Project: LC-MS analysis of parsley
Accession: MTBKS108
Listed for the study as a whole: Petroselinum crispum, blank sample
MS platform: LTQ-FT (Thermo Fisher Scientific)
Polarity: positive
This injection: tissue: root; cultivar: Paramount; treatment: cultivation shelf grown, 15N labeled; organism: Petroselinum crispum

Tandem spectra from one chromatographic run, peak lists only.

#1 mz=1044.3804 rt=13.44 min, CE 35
strong (>30%): 766.6993
medium (5-30%): 509.3971 912.8219 991.0106

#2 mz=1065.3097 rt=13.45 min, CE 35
strong (>30%): 771.4233

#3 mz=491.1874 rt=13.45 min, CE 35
strong (>30%): 149.0486
medium (5-30%): 263.2479 473.1959
weak (<5%): 245.0995 360.4125 361.2015 370.6658 394.0137 461.2580 482.3788

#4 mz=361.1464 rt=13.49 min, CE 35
strong (>30%): 324.3307 324.9490 342.8251
medium (5-30%): 145.0135 162.9528 276.6948 288.9976 306.9314 325.9689 341.8159

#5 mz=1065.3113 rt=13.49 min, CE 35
strong (>30%): 879.3511

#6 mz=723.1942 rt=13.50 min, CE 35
strong (>30%): 360.3090 402.1804 562.5599 604.5380 688.5331
medium (5-30%): 544.0925

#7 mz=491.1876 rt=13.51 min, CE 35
strong (>30%): 148.9621
medium (5-30%): 263.1992 472.4436 473.2402
weak (<5%): 245.1865 281.2171 296.2760 311.0585 342.8514 360.3220

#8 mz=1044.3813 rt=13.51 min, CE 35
strong (>30%): 659.2570 911.3942 913.8287

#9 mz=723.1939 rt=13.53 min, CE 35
strong (>30%): 440.9547
medium (5-30%): 525.2821

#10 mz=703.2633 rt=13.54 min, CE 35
strong (>30%): 513.2532 527.1932 557.3563
medium (5-30%): 378.9302 597.2841 605.1751

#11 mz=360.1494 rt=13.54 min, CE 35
strong (>30%): 324.8362 343.0100
medium (5-30%): 126.9651 162.8999 179.9969 198.0894 289.0966 307.0040 342.2821
weak (<5%): 277.0413

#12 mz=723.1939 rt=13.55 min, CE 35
strong (>30%): 562.4595
medium (5-30%): 360.4179 361.2062 375.2567 441.0587 522.0735 532.0361 671.7270 688.5059
weak (<5%): 246.2915

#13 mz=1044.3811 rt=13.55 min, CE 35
strong (>30%): 1043.8875

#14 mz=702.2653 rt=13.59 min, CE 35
strong (>30%): 478.9942 513.2269
medium (5-30%): 310.6558 523.0096

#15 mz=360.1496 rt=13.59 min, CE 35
strong (>30%): 324.8399 342.9923
medium (5-30%): 180.0531 258.9707 276.8259 288.9530 306.8893 342.3018
weak (<5%): 162.9766 198.0852

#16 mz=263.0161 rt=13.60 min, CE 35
strong (>30%): 217.1307 245.1110
medium (5-30%): 130.9114 190.9943 192.8173 199.1019 200.9285 202.9322 219.2050 225.1342

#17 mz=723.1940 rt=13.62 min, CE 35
strong (>30%): 360.3369 381.0712 441.1324 472.7550 561.6470 687.2833
medium (5-30%): 264.2111

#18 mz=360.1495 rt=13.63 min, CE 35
strong (>30%): 324.3445 325.0187 342.9899
medium (5-30%): 162.8742 179.9554 198.0189 288.8943 306.3229 307.0374 342.3738

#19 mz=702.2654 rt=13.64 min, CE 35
strong (>30%): 479.2371 513.3327
medium (5-30%): 277.2585 361.3543 452.7133 631.3469 684.6382
weak (<5%): 475.5124

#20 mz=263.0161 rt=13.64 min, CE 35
strong (>30%): 245.0244
medium (5-30%): 85.0369 131.0013 165.1308 170.9995 192.0476 217.0866 219.1685 235.1722
weak (<5%): 144.9904

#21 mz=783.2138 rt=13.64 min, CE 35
strong (>30%): 440.9721 573.2335 703.5897

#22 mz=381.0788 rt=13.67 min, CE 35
strong (>30%): 200.9981 219.0294
medium (5-30%): 265.3149 303.1962 321.1194 345.2815 363.2377
weak (<5%): 261.1720 308.9010 334.9194

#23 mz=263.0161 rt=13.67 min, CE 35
strong (>30%): 130.9725 217.0575 245.1861
medium (5-30%): 172.9397 192.0394 199.1549 203.0760 209.1720 219.0552 230.9822

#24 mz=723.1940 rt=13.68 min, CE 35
strong (>30%): 219.2328 361.2627 382.1351 440.8989 562.4826
medium (5-30%): 310.3002 360.1404 362.8193 381.1420 442.1597

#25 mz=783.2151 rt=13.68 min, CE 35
strong (>30%): 621.4348 701.1383 755.5755

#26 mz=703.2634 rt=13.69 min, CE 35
strong (>30%): 362.3627 533.2216 543.2456
medium (5-30%): 381.0726 441.2504 513.5253 514.4246 525.3574 541.2040 685.6151

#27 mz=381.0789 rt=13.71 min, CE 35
strong (>30%): 200.9736 219.0681 363.0938
medium (5-30%): 248.9925 291.0771 321.0131 349.1291 371.7570
weak (<5%): 261.0806 334.8376

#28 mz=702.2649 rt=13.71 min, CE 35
strong (>30%): 430.8608 492.2409 527.1528 529.6214 555.2578 665.6108 684.3033
medium (5-30%): 383.0963 469.3820

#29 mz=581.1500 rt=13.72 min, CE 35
strong (>30%): 239.0269
medium (5-30%): 202.9959 221.0090
weak (<5%): 193.1228 247.2194 401.2651 490.8642 563.1116

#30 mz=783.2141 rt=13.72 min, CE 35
strong (>30%): 436.4276 689.2317 746.8655

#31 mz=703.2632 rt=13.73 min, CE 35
strong (>30%): 513.4751 533.1784 543.5104
medium (5-30%): 363.2563 381.3106 495.9250 514.2084 557.4150 685.9930
weak (<5%): 527.3141

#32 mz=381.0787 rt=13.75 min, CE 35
strong (>30%): 201.0157 219.0321 363.2627
medium (5-30%): 247.0286 345.3550
weak (<5%): 134.9660 149.0432 251.3039 321.0020 323.1912

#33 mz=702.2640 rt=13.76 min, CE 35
strong (>30%): 307.3734 420.1934 675.3272 684.1801
medium (5-30%): 334.3250 609.8792 671.5598

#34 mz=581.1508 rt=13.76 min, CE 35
strong (>30%): 239.1103
medium (5-30%): 203.0533 221.0268 247.2019
weak (<5%): 192.9672 476.8817 562.3987 563.2861

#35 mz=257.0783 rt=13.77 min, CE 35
strong (>30%): 124.9482

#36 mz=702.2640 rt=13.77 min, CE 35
strong (>30%): 362.1631 381.1683 497.3597 525.3311 532.5533 543.2204 576.6159
medium (5-30%): 451.4266 464.0624 541.2661

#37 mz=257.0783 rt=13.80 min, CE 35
strong (>30%): 124.9182

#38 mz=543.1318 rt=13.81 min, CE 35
strong (>30%): 381.1442
weak (<5%): 363.0648

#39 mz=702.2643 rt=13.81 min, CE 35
strong (>30%): 346.3349 360.3968 383.2543 410.3806 497.4324 540.3713 556.2700 638.2032
medium (5-30%): 496.4423

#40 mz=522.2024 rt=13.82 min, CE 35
strong (>30%): 324.9776 342.9404
medium (5-30%): 341.9876 486.3696 504.0280 504.9888
weak (<5%): 289.0102 303.3311 340.3683 487.1843

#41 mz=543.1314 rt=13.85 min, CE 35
strong (>30%): 381.2053
weak (<5%): 363.2271

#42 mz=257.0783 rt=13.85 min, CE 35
strong (>30%): 124.9887

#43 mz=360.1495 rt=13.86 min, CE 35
strong (>30%): 324.9088 342.9908
medium (5-30%): 181.0806 199.1899 258.8636 288.9371 306.9340 324.2487 325.9294 342.3518

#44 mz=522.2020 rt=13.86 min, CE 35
strong (>30%): 325.0294 342.4243 343.1298
medium (5-30%): 270.9586 303.1755 304.1357 360.3490 486.4688 503.3099 504.3311

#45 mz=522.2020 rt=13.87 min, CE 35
strong (>30%): 324.9896 342.8253 505.1971
medium (5-30%): 271.0759 341.9597 343.9392 357.0446 486.8726 503.4243 504.0905

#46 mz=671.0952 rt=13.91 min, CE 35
strong (>30%): 529.1257 547.1176
medium (5-30%): 528.1703 546.0706
weak (<5%): 236.2132 237.1000 433.2328 449.1833 530.0975 548.2128

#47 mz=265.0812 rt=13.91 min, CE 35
strong (>30%): 247.0352
medium (5-30%): 228.9981
weak (<5%): 131.0734 135.0382 149.0347 201.0560 219.0734

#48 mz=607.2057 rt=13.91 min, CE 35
strong (>30%): 247.1862 360.1540 361.2846 456.4359 474.1882 588.3296 589.3508
medium (5-30%): 445.0099 473.3529 477.4070

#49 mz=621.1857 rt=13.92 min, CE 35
strong (>30%): 359.0696 360.1634 361.1682 489.2000 490.2247 491.1764
medium (5-30%): 322.9092 601.4185 602.3611 603.4326

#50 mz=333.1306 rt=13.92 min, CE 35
strong (>30%): 315.1813
medium (5-30%): 152.9903 171.0448
weak (<5%): 109.0835 137.0269 159.0982

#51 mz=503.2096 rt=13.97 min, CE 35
strong (>30%): 311.2099 320.9601 338.9758 340.8230 485.2931
medium (5-30%): 145.0457 159.1375 205.1354 239.2275 457.0825

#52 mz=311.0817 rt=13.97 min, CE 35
strong (>30%): 180.9391
medium (5-30%): 162.9517 235.0279 293.1887
weak (<5%): 117.0150 131.1041 145.0271 275.0902

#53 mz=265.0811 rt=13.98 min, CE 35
strong (>30%): 228.9431 247.0130
weak (<5%): 131.0136 135.0531 149.0303 219.1002

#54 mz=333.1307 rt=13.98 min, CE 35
strong (>30%): 315.1622
medium (5-30%): 153.0212 171.0322
weak (<5%): 109.0182 137.0308 159.0524

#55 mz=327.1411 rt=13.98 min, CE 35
strong (>30%): 118.9498 309.1640
medium (5-30%): 96.9525 215.1111 225.1712 250.9107 269.2230 270.3031 281.1260 318.2602

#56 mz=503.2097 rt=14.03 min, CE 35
strong (>30%): 205.0225 299.1432 310.2606 311.0374 320.8871 338.7485 457.2185 485.1838
medium (5-30%): 162.9234 341.2365

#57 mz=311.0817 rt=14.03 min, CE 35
strong (>30%): 180.9765
medium (5-30%): 163.0390 235.0085 293.0929
weak (<5%): 116.8981 130.9728 144.9920 275.1978 301.8470

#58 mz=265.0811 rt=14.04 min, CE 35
strong (>30%): 228.9965 247.0217
weak (<5%): 131.0607 134.9841 149.1002 219.0482

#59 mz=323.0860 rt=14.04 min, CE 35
strong (>30%): 305.0714
medium (5-30%): 277.0437 287.0410
weak (<5%): 118.9688 149.0849 193.0636 260.9727

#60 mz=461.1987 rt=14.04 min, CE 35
strong (>30%): 281.2341 298.9996 324.8329
medium (5-30%): 247.1854 289.1146 298.1720 306.8184 406.8591 442.3582 443.2625

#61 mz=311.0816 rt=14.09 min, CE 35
strong (>30%): 180.9785
medium (5-30%): 163.0321 235.0722 293.1167
weak (<5%): 117.0193 130.9912 145.0106 275.1815 278.3414 302.1757

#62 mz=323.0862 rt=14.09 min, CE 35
strong (>30%): 305.0565
medium (5-30%): 119.0651 286.9814
weak (<5%): 149.1734 193.0347 233.0746 260.9738 277.0304

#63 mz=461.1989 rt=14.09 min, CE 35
strong (>30%): 280.8891 298.9711 325.1161
medium (5-30%): 144.8142 247.1564 289.1045 306.8774 324.3543 406.9299 443.2961

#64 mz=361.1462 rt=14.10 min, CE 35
strong (>30%): 186.9549 199.1068 231.1794 324.8477 343.0713
medium (5-30%): 168.9364 269.0924 288.9399 301.2018 342.1495

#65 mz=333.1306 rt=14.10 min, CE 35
strong (>30%): 315.1921
medium (5-30%): 153.0731 171.1036
weak (<5%): 109.0603 137.0385 159.0733

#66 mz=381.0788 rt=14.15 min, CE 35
strong (>30%): 201.0382 218.9849 363.1383
medium (5-30%): 249.0202 293.2033 314.2538 319.2507 321.1987 345.1983 362.1760

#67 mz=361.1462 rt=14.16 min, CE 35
strong (>30%): 187.0346 199.0285 324.9079 342.3812 343.0831
medium (5-30%): 231.1649 269.0515 288.8669 306.9143 324.1624

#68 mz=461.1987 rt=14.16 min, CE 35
strong (>30%): 280.9384 288.8731 299.0089 324.9008 443.3382
medium (5-30%): 163.0066 247.1981 370.1724 425.1913 442.6695

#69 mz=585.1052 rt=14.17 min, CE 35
strong (>30%): 381.3553 423.1002 455.2288 493.1644 567.2529
medium (5-30%): 342.9105 380.7383 405.0972 453.3585 549.1788

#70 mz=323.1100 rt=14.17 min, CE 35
strong (>30%): 119.0223 305.0427
medium (5-30%): 261.0063 277.0592 286.9365
weak (<5%): 149.0196 192.9913 207.2022 232.9920 259.0306

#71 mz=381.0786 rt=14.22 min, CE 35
strong (>30%): 201.0594 219.0475 363.2209
medium (5-30%): 247.2014 293.1547 319.2400 342.7269 345.2112
weak (<5%): 229.1220 233.1589

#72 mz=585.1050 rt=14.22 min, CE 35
strong (>30%): 381.1733 405.0352 423.0681 455.1972 493.1984 549.1954 567.3402
medium (5-30%): 332.9005 451.0681 505.1897

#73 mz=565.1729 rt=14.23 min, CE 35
strong (>30%): 361.0943 385.1730 403.0992
medium (5-30%): 282.9720 312.9603 342.8732 365.0468 431.1638 435.0496 547.0787

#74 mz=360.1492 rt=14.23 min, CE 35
strong (>30%): 324.8050 343.0806
medium (5-30%): 198.1546 288.9266 293.1933 306.7978 314.0447 341.3921 342.4119
weak (<5%): 323.6988

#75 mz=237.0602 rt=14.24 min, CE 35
strong (>30%): 204.7937 219.0238
medium (5-30%): 166.0886 177.1290 186.9093 191.0495 201.1659 203.8064 209.0632
weak (<5%): 169.0726

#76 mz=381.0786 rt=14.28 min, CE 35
strong (>30%): 201.0766 219.0528 363.1875
medium (5-30%): 207.2355 251.0555 293.0864 319.0753 345.0455
weak (<5%): 291.1309 337.0253

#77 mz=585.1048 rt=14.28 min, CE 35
strong (>30%): 333.0727 343.0770 381.1641 423.1927 455.1616 493.2640 567.1905
medium (5-30%): 303.0577 405.1656 549.1780

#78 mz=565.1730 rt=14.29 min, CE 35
strong (>30%): 385.0690 403.2130
medium (5-30%): 282.9818 312.8178 343.2537 361.0951 364.9854 431.1066 546.7929
weak (<5%): 274.9240

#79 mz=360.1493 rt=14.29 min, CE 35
strong (>30%): 324.7779 342.8742
medium (5-30%): 126.9742 145.0306 162.9194 197.9716 276.7588 289.0805 306.7971 314.2442

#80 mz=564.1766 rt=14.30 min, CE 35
strong (>30%): 320.2847 340.2316 360.1923 363.9619 378.1967 432.4355 459.4786 474.0863 545.8156 554.8717

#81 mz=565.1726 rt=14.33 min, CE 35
strong (>30%): 385.1951 403.0782
medium (5-30%): 282.9818 313.0469 343.0242 365.0464 547.0618
weak (<5%): 324.7123 361.2517 475.1661

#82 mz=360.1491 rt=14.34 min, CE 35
strong (>30%): 324.3454 325.0379 343.0210
medium (5-30%): 126.9968 198.0855 289.0382 293.1501 307.0829 341.3855 342.2496

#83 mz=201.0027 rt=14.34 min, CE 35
strong (>30%): 182.9332

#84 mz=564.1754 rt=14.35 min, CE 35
strong (>30%): 304.2162 360.2425 361.3940 364.0693 402.3115 455.4386 517.0575 545.4403 546.8102 555.0505

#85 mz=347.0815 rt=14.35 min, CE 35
strong (>30%): 271.1141 329.1242
medium (5-30%): 227.1484 328.3453
weak (<5%): 199.1165 270.2043 283.0465 289.1376 301.2243 330.2265

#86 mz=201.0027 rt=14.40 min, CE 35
strong (>30%): 182.9731

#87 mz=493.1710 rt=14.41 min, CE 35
strong (>30%): 151.0678
medium (5-30%): 359.0827
weak (<5%): 149.9168 331.0142 345.2263 363.0682 451.9023 456.6814 460.9037 475.4061

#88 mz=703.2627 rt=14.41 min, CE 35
strong (>30%): 657.3343 685.0856
medium (5-30%): 360.7164 393.2141 397.0832 498.9603 503.1346 536.1805 569.1925 571.3160

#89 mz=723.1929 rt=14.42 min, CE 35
strong (>30%): 381.1570 441.1992 500.6993 519.5818 531.3165 589.2061 619.0847 705.2413
medium (5-30%): 593.0912 662.5026

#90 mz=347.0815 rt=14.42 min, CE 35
strong (>30%): 271.0556 329.1046
weak (<5%): 199.0096 227.0586 283.1707 289.1836 301.1223 330.1140

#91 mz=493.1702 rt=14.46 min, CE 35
strong (>30%): 151.0259
weak (<5%): 148.9657 313.1389 331.2438 345.2144 359.1125 389.0328 402.8801 474.4994 475.3456

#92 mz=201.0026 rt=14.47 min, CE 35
strong (>30%): 182.9630

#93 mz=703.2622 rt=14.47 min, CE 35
strong (>30%): 501.2042 511.1801 570.3532 571.2755 604.9680 657.0926 684.9605
medium (5-30%): 421.0956 587.7661 612.9561

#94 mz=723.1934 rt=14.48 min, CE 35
strong (>30%): 271.2416 521.9510 523.1306 530.6604 547.5965 561.0668 589.1122 617.6334
medium (5-30%): 529.8813

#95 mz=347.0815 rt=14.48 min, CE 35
strong (>30%): 271.0506 329.0891
weak (<5%): 199.0422 227.0601 283.1270 289.1161 301.2006 330.1414

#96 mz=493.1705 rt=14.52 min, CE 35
strong (>30%): 150.9480
weak (<5%): 295.0762 331.0542 474.5573

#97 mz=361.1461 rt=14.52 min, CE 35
strong (>30%): 324.9164 342.9487
medium (5-30%): 162.9996 181.0813 276.8340 288.9069 306.8205 324.1602 326.0079 342.2676

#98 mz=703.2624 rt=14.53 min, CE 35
strong (>30%): 307.2393 395.1641 434.3302 439.1704 498.2536 502.9536 535.1010 557.1392 660.6750 684.4150

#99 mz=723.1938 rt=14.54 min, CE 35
strong (>30%): 381.0829 445.0830 514.9832 552.7468 559.9610 572.9544 677.5163 687.3477 704.4239 705.3850

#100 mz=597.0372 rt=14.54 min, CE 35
strong (>30%): 417.1548 435.0957
medium (5-30%): 374.9593 396.9852 433.8969
weak (<5%): 277.0826 306.9105 344.9227 399.0282 415.9497

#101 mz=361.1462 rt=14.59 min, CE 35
strong (>30%): 324.9025 342.8742
medium (5-30%): 163.0291 180.9823 288.9631 306.8300 324.2631 325.9435 341.9738 343.9770

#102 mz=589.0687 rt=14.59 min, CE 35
strong (>30%): 409.0399 427.0853
medium (5-30%): 277.0485 307.0153 319.0656 336.8811 367.0361 391.0939 397.0383 571.1367

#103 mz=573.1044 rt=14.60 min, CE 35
strong (>30%): 555.2724
medium (5-30%): 320.9638 350.8576 365.1207 381.0529 393.1788 411.2338 439.0610 469.2214 537.2187

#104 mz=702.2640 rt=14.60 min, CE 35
strong (>30%): 403.1879 482.7711 483.9141 494.0237 508.9564 530.7864 603.8861 684.8929
medium (5-30%): 551.9368 601.7840

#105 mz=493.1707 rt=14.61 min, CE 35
strong (>30%): 151.1103
medium (5-30%): 152.0286 412.4271 475.9374
weak (<5%): 345.2122 355.2457 363.1635 379.2404 390.3051 404.2522

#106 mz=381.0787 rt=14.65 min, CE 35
strong (>30%): 363.0069
medium (5-30%): 201.0312 219.0387 275.0979 319.0504 335.9655 337.0934 345.0816
weak (<5%): 276.9479 344.2677

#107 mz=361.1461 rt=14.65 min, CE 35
strong (>30%): 324.9507 342.9291
medium (5-30%): 199.1293 276.7139 288.9141 306.8370 324.2494 326.0130 342.2374 343.9539

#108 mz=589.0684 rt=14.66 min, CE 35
strong (>30%): 409.0365 427.0350
medium (5-30%): 277.0227 306.9264 336.8881 366.9853 391.0050 397.0724 571.0657
weak (<5%): 319.1162

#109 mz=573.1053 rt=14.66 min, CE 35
strong (>30%): 555.2169
medium (5-30%): 365.1337 381.0941 393.2189 411.0822 439.1741 537.1976
weak (<5%): 261.0861 320.8348 375.1297

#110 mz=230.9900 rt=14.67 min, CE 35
strong (>30%): 143.0364
medium (5-30%): 71.0145 124.9545 171.0574
weak (<5%): 115.0302 127.1399 159.1038 184.8362 212.1476 213.0736

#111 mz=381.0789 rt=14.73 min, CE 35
strong (>30%): 200.9981 219.0522 363.0704
medium (5-30%): 207.2519 319.0151 337.2062 345.1161
weak (<5%): 273.2170 274.8012 300.8759

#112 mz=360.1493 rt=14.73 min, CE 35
strong (>30%): 324.9915 342.8364
medium (5-30%): 162.9062 198.1989 259.0772 276.7539 289.0046 306.8417 324.3441
weak (<5%): 180.1029

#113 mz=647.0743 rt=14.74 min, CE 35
strong (>30%): 439.0343 455.1094
medium (5-30%): 421.0479 437.0824
weak (<5%): 305.1618 447.0703 464.1105 517.4341 623.2646

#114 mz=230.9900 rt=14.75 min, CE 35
strong (>30%): 143.0444
medium (5-30%): 71.0658 114.8995 125.0162 171.1196 213.0124
weak (<5%): 84.9986 133.1388 185.1601

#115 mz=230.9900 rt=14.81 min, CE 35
strong (>30%): 143.1034
medium (5-30%): 71.0006 114.9695 125.1228 171.0246 213.1671
weak (<5%): 127.0496 144.1195 150.9513 186.9698

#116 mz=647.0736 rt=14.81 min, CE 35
strong (>30%): 439.0060 455.1416
medium (5-30%): 420.9202
weak (<5%): 348.9099 403.1553 437.1630 445.7492 454.4532 485.4062

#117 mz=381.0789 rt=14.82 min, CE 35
strong (>30%): 201.0450 219.0831 362.9671
medium (5-30%): 207.1227 345.0714
weak (<5%): 246.9684 248.3004 308.3599 314.3611 321.3656

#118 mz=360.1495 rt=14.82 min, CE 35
strong (>30%): 324.8753 342.9602
medium (5-30%): 180.0025 198.0410 289.0973 306.8961 323.7269 342.2418
weak (<5%): 127.0312 276.8428
